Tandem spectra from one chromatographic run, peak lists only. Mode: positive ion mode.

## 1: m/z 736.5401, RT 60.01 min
strong (>30%): 292.2988 266.2832 184.0725
medium (5-30%): 186.0768 185.0761
weak (<5%): 551.3294

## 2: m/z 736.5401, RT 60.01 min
strong (>30%): 664.5928 663.5267 292.3474 266.3094 184.0569
medium (5-30%): 719.6661 701.8661 693.7118 595.8737 185.0396

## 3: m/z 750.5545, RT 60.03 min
strong (>30%): 707.6434 663.6752 609.6646 608.7338 607.7339
medium (5-30%): 606.7552 414.3479 390.4358 364.4261

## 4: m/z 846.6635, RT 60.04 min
strong (>30%): 661.7297
medium (5-30%): 828.8192 788.7578 660.7540 659.7382 591.7136 590.9047 507.4937 184.2260
weak (<5%): 705.7797

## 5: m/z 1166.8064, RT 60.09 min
strong (>30%): 1149.0973 1108.8542 1099.1431 1066.3827 1004.7504 928.8976 797.9404 789.9532 786.4927 680.8087

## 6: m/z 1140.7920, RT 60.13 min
strong (>30%): 1132.6466 978.9342 816.8370 654.7733 311.2924
medium (5-30%): 1060.4167 996.7675 857.0640 540.4373 481.4543

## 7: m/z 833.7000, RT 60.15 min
strong (>30%): 184.0232
medium (5-30%): 815.7949 774.6128 186.0106 185.0209

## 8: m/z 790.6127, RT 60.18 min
strong (>30%): 185.0764 184.0726
medium (5-30%): 186.0771

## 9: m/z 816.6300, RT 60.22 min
strong (>30%): 631.7164 184.1109
medium (5-30%): 186.0536 185.0771

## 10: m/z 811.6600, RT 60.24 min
strong (>30%): 752.6243 184.0412
medium (5-30%): 793.8295 751.8041 670.7213 628.5406

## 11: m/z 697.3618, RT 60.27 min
strong (>30%): 680.3418 340.0803
medium (5-30%): 679.0583 322.7445 305.3701

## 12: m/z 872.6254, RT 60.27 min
strong (>30%): 687.7701 210.1901
medium (5-30%): 814.7926 688.8530 309.3352
weak (<5%): 617.6403

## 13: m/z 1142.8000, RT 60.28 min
strong (>30%): 1142.8113 1125.3038 980.8807 656.8290
medium (5-30%): 1111.2010 1063.9320 640.8932 638.7796 637.8176 474.5165

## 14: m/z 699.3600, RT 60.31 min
strong (>30%): 682.3632 325.3791 324.3804 323.3553
medium (5-30%): 681.1100 342.0520 341.1363 340.0219 305.2682

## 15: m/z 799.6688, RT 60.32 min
strong (>30%): 184.0320
medium (5-30%): 782.7771 659.7324 184.9953

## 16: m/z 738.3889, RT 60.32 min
strong (>30%): 267.2866 266.2833
medium (5-30%): 695.4931 551.3282 292.2986 268.2903 264.2680 164.0074
weak (<5%): 607.3916 120.9659

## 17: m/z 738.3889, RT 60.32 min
strong (>30%): 695.6405 663.5264 267.2900 266.2908
medium (5-30%): 720.8599 694.7601 664.5471 607.5931 597.7587 558.8295

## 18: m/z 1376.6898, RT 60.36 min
strong (>30%): 1318.9983 1173.2002 1172.2314 1060.2521 1013.3240 1011.1323 1009.9786

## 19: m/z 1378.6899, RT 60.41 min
strong (>30%): 1014.7485 730.3474 705.6066

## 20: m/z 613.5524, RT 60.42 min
strong (>30%): 596.6406 595.7355 280.2478 279.2388
medium (5-30%): 578.7352 558.4999 540.6464 539.6638 316.3056 264.2836

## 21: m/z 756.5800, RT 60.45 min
strong (>30%): 738.6969 393.3635 392.3779 366.3150 365.3044 364.3208
medium (5-30%): 615.6676 391.3827

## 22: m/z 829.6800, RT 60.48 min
strong (>30%): 811.7794 184.0660
medium (5-30%): 310.3209 309.3075

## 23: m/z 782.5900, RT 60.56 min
strong (>30%): 723.6149 392.3481 391.3393 390.3406
medium (5-30%): 764.7065 763.7369 641.6808 599.5984 393.3617

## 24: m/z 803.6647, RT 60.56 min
strong (>30%): 184.0512
medium (5-30%): 785.7745 760.6573 662.7845
weak (<5%): 185.0268

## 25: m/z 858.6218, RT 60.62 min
strong (>30%): 673.7034 196.1577
medium (5-30%): 840.8760 800.7631 717.8024 603.7540 246.0720 184.1467

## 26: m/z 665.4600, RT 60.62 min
strong (>30%): 497.2704 496.2676 440.2053 352.3921
medium (5-30%): 646.7167 553.3334 552.3268 495.2596 441.2085 439.2000

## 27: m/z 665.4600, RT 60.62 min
strong (>30%): 609.5253
medium (5-30%): 608.5723 553.4365 552.4672

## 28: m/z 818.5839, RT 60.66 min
strong (>30%): 185.0763 184.0727 156.1379
medium (5-30%): 187.0798 186.0770

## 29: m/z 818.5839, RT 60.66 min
strong (>30%): 633.7164
medium (5-30%): 775.7551 759.7035 663.5447 184.0680
weak (<5%): 800.6945 632.7644

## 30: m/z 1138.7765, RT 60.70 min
strong (>30%): 1121.1862 1047.2028 498.5064
medium (5-30%): 1121.9379 1120.3409 959.0239 620.8767 588.4370 528.4694 526.3221

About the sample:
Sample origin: Homo sapiens
Instrument: LTQ Orbitrap Velos
Material: primary human airway epithelial cells
Method: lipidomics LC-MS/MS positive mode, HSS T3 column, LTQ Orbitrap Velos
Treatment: icMERS-CoV infection
Time: 24 h
Title: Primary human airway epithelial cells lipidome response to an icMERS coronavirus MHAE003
